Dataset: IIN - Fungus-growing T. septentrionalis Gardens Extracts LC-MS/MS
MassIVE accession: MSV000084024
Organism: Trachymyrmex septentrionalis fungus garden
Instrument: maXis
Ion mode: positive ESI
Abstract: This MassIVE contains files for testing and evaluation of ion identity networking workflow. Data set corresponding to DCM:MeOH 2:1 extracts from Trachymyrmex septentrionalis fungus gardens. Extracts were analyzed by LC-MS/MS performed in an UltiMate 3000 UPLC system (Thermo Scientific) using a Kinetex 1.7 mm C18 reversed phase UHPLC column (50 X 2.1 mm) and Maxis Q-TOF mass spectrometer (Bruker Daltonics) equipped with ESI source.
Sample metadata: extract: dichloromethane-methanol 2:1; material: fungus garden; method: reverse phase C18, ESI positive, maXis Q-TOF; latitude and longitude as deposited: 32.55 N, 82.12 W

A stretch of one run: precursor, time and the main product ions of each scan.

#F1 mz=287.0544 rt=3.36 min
#peak_mz;height
287.0523;999
241.1199;404
97.0663;288
107.0447;214
143.0893;210
128.0655;208
153.0405;208
153.0560;208
133.0064;206
157.0989;200
226.0951;198
125.0920;185
179.0298;181
215.1048;181

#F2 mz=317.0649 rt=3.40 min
#peak_mz;height
300.1938;999
156.0629;314
302.0380;262
317.0655;254
245.0410;234
198.1165;214
173.1258;207
207.0320;201
168.0298;195
126.1279;171
108.0862;169
144.1043;165
138.1211;153
166.0618;153

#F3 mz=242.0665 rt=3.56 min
#peak_mz;height
196.0231;999
178.0114;675
148.0086;164
142.0526;118
178.9998;101
166.0113;89
196.9923;88
214.0361;77
179.0844;76
105.0735;73
145.9907;73
199.0668;70
178.0421;68
138.0467;64

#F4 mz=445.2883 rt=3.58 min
#peak_mz;height
133.0861;999
221.1386;245
207.1033;239
124.0817;235
216.0461;210
339.1701;208
225.9996;202
157.1083;189
260.0765;189
135.0777;187
261.1005;187
248.0701;185
158.0776;183
317.0669;181

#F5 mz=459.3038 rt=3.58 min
#peak_mz;height
301.0686;999
107.0873;543
138.0552;516
158.1174;484
457.2469;484
252.1868;476
360.1495;468
407.2037;456
135.0824;440
181.9791;428
303.1087;408
277.1735;404
415.2227;404
349.2351;400

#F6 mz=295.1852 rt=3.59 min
#peak_mz;height
295.1863;999
140.1031;140
293.1696;133
194.1165;116
248.1644;105
195.0903;99
267.0504;95
206.0443;91
188.0719;88
136.0613;87
287.0462;80
202.0858;74
205.0923;73
222.0748;70

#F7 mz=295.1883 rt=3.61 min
#peak_mz;height
295.1887;999
293.1703;504
215.1159;231
277.1292;166
155.0801;165
191.0404;156
155.0332;155
227.0217;150
272.0524;148
181.1126;142
187.1425;142
186.1353;140
217.1218;138
257.0624;133

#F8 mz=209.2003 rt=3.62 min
#peak_mz;height
209.2017;999
127.1161;311
200.0250;112
147.9845;100
120.0105;98
168.0887;98
148.0125;84
163.0207;78
137.0531;77
168.0639;72
163.1065;68
137.8195;50
165.9896;37

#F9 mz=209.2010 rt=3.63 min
#peak_mz;height
209.1994;999
128.1259;138
105.0670;135
97.0810;131
127.1194;109
164.1003;106
191.0561;81
106.0640;77
153.0412;73
117.0657;69
166.0490;67
125.1026;66
121.1041;61
119.0434;57

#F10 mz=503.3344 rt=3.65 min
#peak_mz;height
133.0843;999
423.2842;713
185.1297;664
231.1718;618
263.1120;547
252.1729;537
173.0985;505
193.1054;487
297.1774;480
121.0997;395
326.1967;381
235.1781;364
237.0997;364
122.1083;357

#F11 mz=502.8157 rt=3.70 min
#peak_mz;height
133.0863;999
228.0922;393
169.1071;274
107.0780;257
426.2708;255
186.1348;240
500.3388;238
185.1244;233
191.1481;233
466.2677;226
124.0831;223
145.1125;198
278.2245;198
237.1565;195

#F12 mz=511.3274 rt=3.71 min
#peak_mz;height
133.0877;999
177.1146;542
283.1617;249
509.3076;238
221.1298;196
437.2509;191
215.0612;184
474.1789;183
323.1212;179
153.0554;172
163.0380;172
181.0873;172
146.0970;169
201.0954;166

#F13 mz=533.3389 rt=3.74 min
#peak_mz;height
133.0851;999
177.1068;312
200.1237;249
127.0373;200
145.0990;189
199.1156;170
312.1899;163
454.2984;156
102.0671;152
287.1639;152
531.2750;152
223.1564;151
305.1416;151
289.1116;146

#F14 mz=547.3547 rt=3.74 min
#peak_mz;height
133.0844;999
222.1526;631
161.1359;573
294.0860;552
419.1365;535
322.0589;485
120.0670;481
169.1228;456
544.3240;456
150.0141;435
188.1563;426
470.1199;422
219.1336;414
260.0595;410

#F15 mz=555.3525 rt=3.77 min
#peak_mz;height
133.0864;999
177.1136;583
221.1380;357
124.0803;240
179.0680;202
243.1482;190
426.1436;183
166.0907;171
493.2507;161
144.0766;155
549.3136;152
354.6695;150
316.1119;148
313.1951;143

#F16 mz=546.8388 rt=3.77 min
#peak_mz;height
133.0858;999
102.0697;318
337.2409;152
493.2247;149
305.1009;141
419.2211;125
181.0882;123
347.1497;122
317.0901;120
311.0697;117
263.1292;114
323.1287;114
397.2447;112
117.0956;111

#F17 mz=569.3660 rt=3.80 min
#peak_mz;height
184.0718;999
133.0840;718
177.1035;456
117.0850;430
125.0934;181
254.0788;178
181.0840;176
435.2491;170
152.0591;166
134.0849;165
567.2646;161
194.1213;160
419.2209;160
155.1144;156

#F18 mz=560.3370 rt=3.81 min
#peak_mz;height
133.0853;999
124.0766;424
177.1113;409
187.0811;223
406.6547;210
213.0963;193
337.1143;190
205.1225;188
302.2072;186
159.1145;184
460.1497;184
307.1985;180
557.2985;178
445.2931;165

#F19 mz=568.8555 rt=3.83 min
#peak_mz;height
184.0714;999
534.3060;292
412.2161;275
229.1441;150
133.1469;143
195.1149;134
406.0390;131
552.3292;131
232.1280;130
116.0707;124
566.3309;121
119.0796;118
124.0784;113
229.0742;111

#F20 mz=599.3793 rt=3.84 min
#peak_mz;height
133.0837;999
177.1072;333
124.0810;294
155.0974;228
343.0704;223
238.0954;190
178.1124;183
146.0925;173
144.0757;167
253.0916;165
306.1122;149
556.2699;143
597.3189;140
597.3422;139

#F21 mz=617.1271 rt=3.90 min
#peak_mz;height
331.0742;999
106.0508;594
279.1556;580
494.1907;566
288.0651;539
310.0437;529
446.0640;516
176.9879;511
339.2293;502
324.0999;497
112.0746;493
411.6700;488
430.2157;488
184.0759;483

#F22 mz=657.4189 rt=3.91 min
#peak_mz;height
147.0440;999
133.0855;666
177.1132;572
347.0701;427
221.1358;250
291.0808;222
146.0891;168
244.1515;166
303.0222;150
304.1346;147
382.1501;145
525.2153;145
223.1602;144
313.2163;140

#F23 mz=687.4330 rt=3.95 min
#peak_mz;height
133.0856;999
177.1117;616
539.1953;167
685.2856;167
144.0744;157
134.0880;155
685.2065;144
525.3202;137
589.6735;125
363.2211;120
364.0644;115
210.1073;114
147.0507;112
177.1629;112

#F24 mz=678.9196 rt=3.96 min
#peak_mz;height
133.0840;999
449.2617;255
331.1559;200
180.0887;181
428.0601;173
676.2081;172
281.1554;158
140.0241;156
322.2009;153
235.0885;149
478.1704;149
345.1706;146
155.0971;143
426.0210;143

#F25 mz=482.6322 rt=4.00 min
#peak_mz;height
133.0866;999
177.1154;462
102.0675;393
373.1653;280
159.1230;233
193.1205;231
307.1858;220
256.2020;209
117.0715;201
202.1676;201
195.1177;194
224.1491;188
243.0855;186
394.2593;186

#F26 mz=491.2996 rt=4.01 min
#peak_mz;height
347.0774;999
133.0809;274
177.1144;219
348.0796;134
332.0513;129
134.0895;127
266.0789;107
116.0706;106
109.0591;103
166.0865;102
365.2489;99
167.1041;96
264.1238;90
105.0672;88

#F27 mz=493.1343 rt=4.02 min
#peak_mz;height
347.0747;999
348.0800;269
349.0804;229
333.0479;147
145.1003;139
144.0635;127
119.0956;126
199.1407;121
383.2627;120
226.0993;112
177.1080;106
320.2424;106
238.0663;104
133.0886;98

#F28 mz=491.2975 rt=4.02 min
#peak_mz;height
347.0750;999
124.0814;378
133.0853;351
367.2312;214
191.1407;205
348.0751;204
153.1261;201
159.1081;182
437.3087;180
265.1200;167
287.1689;167
332.0571;165
207.1027;155
455.3262;155

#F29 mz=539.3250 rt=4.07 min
#peak_mz;height
133.0849;999
177.1099;810
102.0692;308
537.3077;308
221.1352;276
472.3300;270
265.1636;269
219.1225;261
166.0914;239
269.1533;230
161.0446;228
131.0631;219
282.1502;213
477.0671;209

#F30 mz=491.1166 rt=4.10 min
#peak_mz;height
345.0585;999
330.0340;246
313.0312;211
346.0620;155
314.0458;76
331.0782;52
133.1033;39
347.0620;36
174.0966;26
316.0720;26
489.3098;26
285.0518;25
181.0625;23
301.0436;23

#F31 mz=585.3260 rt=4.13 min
#peak_mz;height
184.0737;999
147.0441;960
438.2382;959
204.0995;592
201.1610;398
145.1027;347
405.3146;345
292.2039;323
189.1619;311
133.0871;308
221.1319;254
104.1087;245
207.1833;245
558.0090;240

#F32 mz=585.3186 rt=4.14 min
#peak_mz;height
184.0737;999
249.1473;404
133.0856;391
204.1057;380
199.1478;351
201.1637;326
469.3352;312
147.0463;277
187.1476;236
145.1043;220
385.0775;208
95.0950;205
231.1364;198
217.1690;194

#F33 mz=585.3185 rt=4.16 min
#peak_mz;height
184.0731;999
438.2348;613
199.1472;268
219.1710;265
187.1327;253
405.3220;234
133.0854;231
558.0262;226
259.1669;222
125.1089;213
229.1375;210
179.1088;202
211.1518;201
340.2542;199

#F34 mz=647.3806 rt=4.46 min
#peak_mz;height
485.3256;999
487.3354;209
486.3338;185
217.1599;139
451.3023;102
647.3842;98
351.2308;85
433.3073;77
392.2829;74
192.1449;68
337.1590;68
121.0976;66
213.0918;63
161.0933;63

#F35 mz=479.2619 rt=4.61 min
#peak_mz;height
251.1263;999
252.1284;132
253.1331;25

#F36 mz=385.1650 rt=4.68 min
#peak_mz;height
247.0963;999
339.1519;555
165.0554;522
324.1390;385
219.0976;362
188.0767;346
293.1126;309
229.0822;220
203.1015;202
248.0991;197
203.1159;190
308.1359;166
312.1375;160
352.1292;148

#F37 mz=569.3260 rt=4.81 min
#peak_mz;height
205.1572;999
187.1464;530
201.1635;417
175.1470;334
191.1427;322
149.1295;301
567.3191;299
566.3361;285
137.9086;250
421.0089;248
221.0507;246
236.1489;242
154.0902;227
333.1862;227

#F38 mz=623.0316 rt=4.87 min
#peak_mz;height
623.0334;999
540.0067;810
477.9873;279
558.0192;241
455.9856;195
475.9946;170
393.9702;151
413.9739;117
541.0079;96
415.9733;75
351.9588;71
331.9509;65
478.9912;55
395.9681;50

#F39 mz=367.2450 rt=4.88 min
#peak_mz;height
367.2437;999
254.1359;219
336.2113;153
271.2038;142
195.0556;132
365.1502;124
275.1598;123
235.1471;118
119.0482;113
175.1108;113
197.0047;113
171.1137;112
131.0811;110
149.1336;109

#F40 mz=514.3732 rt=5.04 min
#peak_mz;height
236.1539;999
496.3683;670
497.3618;393
137.0633;135
479.3430;121
491.5536;114
343.1953;109
287.1626;98
153.0958;97
167.0873;97
237.1563;92
132.1016;86
181.0841;86
184.0772;86

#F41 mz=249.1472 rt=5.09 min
#peak_mz;height
167.9916;999
175.1089;439
217.1232;431
216.0926;310
166.0373;258
108.0605;242
181.1038;211
180.1249;205
107.0829;179
137.0552;179
121.1124;173
162.0667;173
231.1215;173
203.1819;171

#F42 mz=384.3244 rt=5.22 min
#peak_mz;height
384.3206;999
117.0687;441
257.1895;362
143.0875;274
215.1329;248
145.1032;241
157.0968;221
154.0819;190
131.0887;188
128.0633;173
183.1141;173
139.1113;171
104.0699;165
197.1264;165

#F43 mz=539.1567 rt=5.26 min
#peak_mz;height
147.0419;999
313.1924;189
476.2140;176
536.3226;174
354.2427;160
536.2438;155
477.2304;147
343.1386;146
537.3474;135
416.1950;133
184.0680;130
104.1065;125
132.0917;125
331.0051;122

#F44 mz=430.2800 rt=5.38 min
#peak_mz;height
334.2025;999
288.1958;329
316.1899;230
366.2261;218
306.2054;172
284.1564;135
317.1905;121
161.1311;117
256.1715;117
361.0201;110
175.0165;106
109.0624;97
231.1282;95
220.1003;92

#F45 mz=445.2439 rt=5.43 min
#peak_mz;height
155.0692;999
173.0808;536
217.1051;470
111.0428;255
445.2462;159
127.0731;101
156.0724;90
101.0575;85
119.0820;66
255.1606;65
218.1079;62
109.1013;61
345.1512;55
129.0528;54

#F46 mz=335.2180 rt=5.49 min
#peak_mz;height
335.2131;999
147.1164;305
132.0429;214
190.1249;200
136.0434;197
224.1307;185
167.9902;182
160.1247;180
208.1293;171
131.0818;169
149.0612;164
163.0938;162
119.0883;161
159.0736;159

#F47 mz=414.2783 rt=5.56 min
#peak_mz;height
237.1241;999
315.1747;414
238.1290;296
382.2888;77
283.2038;70
145.1029;68
185.1320;65
209.0863;64
239.1342;64
328.9457;63
119.0876;61
276.1060;59
177.1305;58
109.1058;57

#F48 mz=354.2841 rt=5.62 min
#peak_mz;height
103.0751;999
273.2206;126
147.1160;113
245.2270;77
105.0699;64
119.0743;57
109.0986;51
201.1588;50
107.0819;48
274.2262;46
135.9665;42
187.1167;42
261.1814;42
301.2292;42

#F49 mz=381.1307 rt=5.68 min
#peak_mz;height
381.1324;999
121.1016;107
199.1486;105
103.0730;99
109.0678;99
194.1033;90
108.0498;82
378.2124;82
237.1544;76
317.1546;74
184.0726;72
379.2248;67
172.1230;66
247.1420;65

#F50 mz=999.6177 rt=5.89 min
#peak_mz;height
437.3080;999
235.1341;603
201.1665;398
391.2956;359
187.1469;255
203.1769;251
438.3074;240
455.3181;217
409.3080;209
435.2859;202
439.3167;197
481.2920;192
191.1457;154
145.0995;141

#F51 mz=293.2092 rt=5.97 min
#peak_mz;height
249.1838;999
217.1522;573
150.1031;293
201.1388;289
213.1684;228
121.0935;224
212.0693;212
175.1089;210
290.1244;194
201.1632;182
161.1011;180
247.1122;180
222.1297;178
115.0518;176

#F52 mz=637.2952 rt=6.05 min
#peak_mz;height
319.2254;999
320.2277;176
175.1510;118
147.0449;112
341.2040;80
163.0379;78
301.2096;56
333.1581;53
205.1528;53
151.0727;46
280.2296;46
187.1464;44
199.1480;44
161.1334;43

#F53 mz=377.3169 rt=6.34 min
#peak_mz;height
157.1013;999
245.0888;655
159.1092;617
223.1691;477
253.1961;443
149.0745;439
377.3199;431
260.1539;409
261.1538;401
351.3167;386
273.2186;382
131.0842;378
319.2023;378
169.0669;374

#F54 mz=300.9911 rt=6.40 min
#peak_mz;height
165.9760;999
300.9889;506
166.9821;187
167.9731;49
268.0111;45
135.0134;34
225.0476;32
122.0043;32
223.1077;29
269.0178;27

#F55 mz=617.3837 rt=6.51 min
#peak_mz;height
109.1048;999
319.2234;956
477.9942;904
215.1774;779
255.2120;684
160.1175;590
269.0945;543
540.0014;539
302.2306;523
437.3291;496
206.1172;488
302.1437;484
583.2021;484
301.1436;472

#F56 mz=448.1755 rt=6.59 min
#peak_mz;height
448.1754;999
404.1841;347
107.0846;125
145.0999;89
131.0826;78
133.1029;72
201.1616;70
97.0462;69
316.3032;65
169.1175;62
275.2498;58
252.1951;55
356.1348;55
171.1117;53

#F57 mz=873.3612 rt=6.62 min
#peak_mz;height
448.1781;999
449.1823;207
404.1875;173
450.1797;65
445.3696;51
405.1896;39
427.3542;23
446.3728;21

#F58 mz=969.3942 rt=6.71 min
#peak_mz;height
969.3993;999
541.3732;139
155.0707;84
545.3123;82
655.1746;72
625.2532;72
453.1817;63
275.2021;62
653.1771;55
542.3767;41
367.1386;39
281.0871;38
349.2403;38
554.6702;33

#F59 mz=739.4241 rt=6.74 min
#peak_mz;height
739.4249;999
448.1749;249
315.1620;62
405.1882;50
184.0716;49
161.0959;48
147.0840;45
448.2566;43
663.3745;42
449.1706;41
357.2355;41
404.1904;40
254.2081;39
447.3107;39

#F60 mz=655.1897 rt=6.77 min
#peak_mz;height
595.1658;999
597.1636;692
596.1659;516
599.1762;243
628.1435;226
467.3698;152
653.3954;137
655.1879;117
597.2194;105
627.1862;103
629.1949;97
233.0995;94
184.0687;91
224.0183;88

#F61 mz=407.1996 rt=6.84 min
#peak_mz;height
105.0325;999
105.0688;719
303.1407;437
407.1979;427
225.0937;382
251.0995;227
191.1436;116
304.1411;114
106.0345;104
173.1330;102
157.1026;80
159.1139;78
240.1103;78
151.0728;78

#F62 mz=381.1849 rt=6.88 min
#peak_mz;height
117.0689;999
229.0984;441
379.2267;308
217.0974;239
247.1095;213
119.0469;203
362.3429;196
131.1259;181
300.2320;179
219.0751;176
100.1152;160
105.0738;157
131.0913;147
133.1024;144

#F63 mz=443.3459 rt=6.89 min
#peak_mz;height
147.1151;999
175.1490;841
149.1286;567
133.1015;557
107.0838;533
425.3332;448
95.0873;445
203.1060;445
221.1307;433
181.1207;408
145.0995;405
229.1897;405
223.1436;399
203.1533;393

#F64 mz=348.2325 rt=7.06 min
#peak_mz;height
119.0849;999
231.1097;491
232.1176;421
117.0699;312
216.0905;289
229.0961;227
194.0848;177
218.1100;157
253.1597;151
120.0904;137
119.0655;136
187.0805;134
332.2218;133
219.1161;131

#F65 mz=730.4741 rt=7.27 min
#peak_mz;height
730.4642;999
211.1318;495
229.1425;173
339.1772;167
439.2638;154
129.0506;137
457.2778;134
685.4089;121
329.2271;117
184.0701;117
357.1880;109
567.3073;107
362.6920;94
413.2412;82

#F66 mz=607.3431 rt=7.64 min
#peak_mz;height
607.3408;999
379.1702;37
435.2009;34
260.1234;23
149.0958;22
329.2389;21
565.7333;20
135.1175;19
591.4094;17
191.1801;17
462.3271;16
393.3541;16
605.4302;15
604.4116;15

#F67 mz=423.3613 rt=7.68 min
#peak_mz;height
147.1141;999
135.1144;970
159.1116;930
405.3492;900
245.1890;810
189.1622;802
105.0651;793
119.0861;779
95.0821;747
227.1765;722
201.1553;680
109.0983;661
121.1039;642
257.2178;598

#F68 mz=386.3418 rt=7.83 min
#peak_mz;height
133.1008;999
262.2150;641
384.3199;627
345.2930;172
161.1350;151
111.1138;150
173.1261;132
147.1056;130
121.1008;129
259.2531;126
167.9907;109
137.1288;107
263.2144;103
344.2896;102

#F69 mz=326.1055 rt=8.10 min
#peak_mz;height
199.9626;999
242.2445;504
165.9751;332
166.9833;238
324.3227;129
243.2471;90
201.9577;82
256.2604;80
200.9644;73
168.9771;44
167.9687;40
102.0897;26
136.0771;20

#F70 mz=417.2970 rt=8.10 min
#peak_mz;height
417.3019;999
357.2717;478
278.1751;231
133.1035;131
143.0795;130
358.2701;120
287.2717;115
233.2273;114
285.2031;112
157.1141;105
306.1706;97
149.0945;95
119.0913;93
303.2776;89

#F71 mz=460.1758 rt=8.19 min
#peak_mz;height
237.1257;999
189.1260;385
404.1129;305
460.1762;161
238.1288;138
381.3512;84
195.0778;68
405.1095;62
145.0982;58
190.1299;51
300.0549;43
161.1322;41
159.1169;39
181.0624;37

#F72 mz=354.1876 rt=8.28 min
#peak_mz;height
354.1857;999
228.0476;317
117.0672;174
268.0805;145
169.9923;97
229.0483;97
145.1019;85
302.2751;78
310.3370;72
311.3026;69
152.0141;67
217.1963;67
132.0911;65
165.9876;62

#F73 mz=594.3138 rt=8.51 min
#peak_mz;height
594.3141;999
244.1088;61
117.0682;52
246.1233;21
245.1181;19
119.0856;15
360.1778;15
312.3229;13
248.1093;11
284.2873;7
313.3343;7
230.0901;6
362.1832;6
118.0742;5

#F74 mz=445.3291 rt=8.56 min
#peak_mz;height
445.3278;999
385.3053;484
139.0751;270
171.1157;251
198.1034;238
386.3084;221
137.0564;214
205.1190;211
151.0718;187
147.1191;186
203.1445;179
167.9955;171
257.2256;164
175.1110;144

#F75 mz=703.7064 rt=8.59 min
#peak_mz;height
352.3551;999
364.3535;398
338.3379;320
353.3591;250
270.2762;146
184.0706;131
365.3601;95
339.3422;90
271.2774;48
312.3222;48
199.9633;47
117.0688;45
354.3596;41
701.4891;35

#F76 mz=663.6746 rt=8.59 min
#peak_mz;height
312.3253;999
352.3539;483
313.3311;161
270.2757;100
353.3575;77
199.9643;62
661.4803;62
157.1030;41
148.1213;38
296.2323;31
200.9693;30
283.2544;29
244.1317;28
335.0988;27

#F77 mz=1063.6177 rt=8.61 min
#peak_mz;height
1063.6182;999
428.2089;225
177.0522;166
429.2036;120
430.2171;81
610.4418;65
429.2369;63
344.2029;63
429.3671;60
598.3354;58
608.3311;58
279.2342;57
516.4665;54
1060.6964;54

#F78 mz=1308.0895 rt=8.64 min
#peak_mz;height
451.3519;999
452.3553;306
469.3613;161
879.7152;58
470.3669;50
880.7223;41
429.3705;36
453.3533;28

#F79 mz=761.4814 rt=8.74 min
#peak_mz;height
761.4835;999
184.0710;653
199.9661;162
743.4411;82
743.4890;70
601.5067;61
449.1255;60
383.3342;45
200.9660;41
234.2291;40
117.0923;39
602.5256;39
597.4813;38
453.3430;37

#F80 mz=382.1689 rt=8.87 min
#peak_mz;height
199.9645;999
165.9772;282
166.9857;194
200.9670;108
201.9591;74

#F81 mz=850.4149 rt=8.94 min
#peak_mz;height
373.0994;999
341.0764;668
167.9932;254
374.1031;227
342.0772;200
377.1329;152
345.1081;144
572.1065;103
359.0785;95
848.5532;66
573.1049;63
313.0817;60
327.0986;49
314.0857;48

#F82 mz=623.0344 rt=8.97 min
#peak_mz;height
623.0352;999
540.0074;736
477.9882;384
393.9725;275
558.0183;246
475.9941;232
455.9889;156
541.0089;113
351.9536;112
413.9784;89
289.9408;87
415.9728;80
478.9915;62
248.9829;60

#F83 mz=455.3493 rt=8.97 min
#peak_mz;height
455.3517;999
452.4165;142
166.9870;117
167.9904;111
171.1062;95
173.0950;94
109.0994;86
155.0901;86
377.3149;86
175.1384;85
175.0731;83
139.0770;81
147.1215;81
329.2959;81

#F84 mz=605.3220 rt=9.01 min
#peak_mz;height
181.0441;999
170.9689;929
172.9617;246
396.1392;233
213.0180;207
149.1324;142
214.0172;110
603.4293;110
173.1369;99
340.0861;98
171.9706;97
182.0405;92
122.0954;80
185.1343;77

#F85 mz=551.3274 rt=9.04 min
#peak_mz;height
383.1392;999
439.2090;885
327.0811;581
384.1452;368
495.2619;256
440.2055;252
328.0775;235
441.2390;151
441.2149;103
135.1182;95
175.1015;92
123.0900;85
119.0905;76
551.3232;70

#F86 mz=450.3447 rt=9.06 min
#peak_mz;height
187.0750;999
253.1196;438
225.0965;436
197.0959;400
227.1054;371
221.0933;339
211.0701;320
199.0740;312
447.3762;304
434.3275;290
223.1096;281
213.0892;262
249.1225;239
224.0760;233

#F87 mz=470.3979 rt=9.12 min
#peak_mz;height
364.3578;999
365.3641;269
112.1123;204
107.0477;199
282.2729;145
123.1183;109
167.1420;73
108.0509;65
125.1348;65
191.1765;60
173.1371;52
239.1474;52
150.1458;46
215.0589;46

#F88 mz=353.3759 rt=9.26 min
#peak_mz;height
270.2765;999
95.0873;358
271.2795;334
109.1003;316
257.2406;260
167.9899;197
111.0815;193
169.9837;166
183.1187;164
298.1931;146
98.1033;139
163.1529;121
261.2129;110
257.1347;96

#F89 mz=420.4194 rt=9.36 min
#peak_mz;height
420.4153;999
95.0821;155
135.1167;126
163.1453;112
95.1139;111
338.3362;109
107.0848;105
173.1225;103
149.1370;97
283.2787;93
161.0940;91
336.3284;79
130.0733;77
223.1996;76

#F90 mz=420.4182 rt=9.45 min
#peak_mz;height
420.4192;999
260.2362;126
111.1172;125
338.3401;115
337.3199;109
125.0924;92
97.0712;87
293.1757;87
121.0983;85
134.0949;83
100.1084;78
142.1264;78
275.0721;78
167.1381;76

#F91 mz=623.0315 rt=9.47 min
#peak_mz;height
540.0034;999
623.0295;931
477.9863;486
558.0194;269
393.9651;232
475.9942;226
455.9806;190
415.9670;172
457.9756;135
541.0073;126
413.9794;119
395.9613;117
331.9522;100
333.9444;82
